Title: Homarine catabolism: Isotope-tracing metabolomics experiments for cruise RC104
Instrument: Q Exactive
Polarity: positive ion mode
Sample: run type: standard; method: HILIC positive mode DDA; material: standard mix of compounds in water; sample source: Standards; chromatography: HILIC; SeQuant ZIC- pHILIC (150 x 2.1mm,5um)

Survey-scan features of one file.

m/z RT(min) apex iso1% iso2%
148.112 22.87 1.1e4 - -
228.019 22.87 1.0e4 - -
241.154 22.87 1.0e4 - -
76.040 22.87 1.0e4 - -
91.055 22.87 1.0e4 - -
89.060 22.87 8.9e3 - -
123.394 22.90 2.7e4 - -
163.525 22.90 1.5e4 - -
153.051 22.90 9.7e3 - -
229.950 22.92 1.5e4 - -
648.885 22.92 1.4e4 - -
172.152 22.92 1.3e4 - -
75.094 22.92 1.0e4 - -
500.948 22.92 8.9e3 - -
222.024 22.92 8.5e3 - -
142.002 22.94 2.7e4 - -
268.977 22.97 1.1e4 - -
232.114 22.97 1.1e4 - -
161.041 22.97 1.1e4 - -
192.062 22.97 1.1e4 - -
155.067 22.97 8.4e3 - -
97.001 22.97 7.8e3 - -
159.030 22.99 2.1e4 - -
166.073 22.99 2.1e4 - -
109.101 22.99 8.5e3 - -
115.059 23.01 2.6e4 - -
464.373 23.01 1.7e4 - -
137.056 23.01 1.7e4 - -
140.017 23.01 1.3e4 - -
186.185 23.01 9.4e3 - -
498.950 23.03 2.1e4 - -
332.279 23.03 1.8e4 - -
359.138 23.03 1.4e4 - -
143.154 23.03 1.3e4 - -
208.074 23.03 1.1e4 - -
181.163 23.03 1.0e4 - -
178.082 23.06 1.3e4 - -
68.050 23.06 1.2e4 - -
62.982 23.06 1.2e4 - -
642.887 23.06 8.8e3 - -
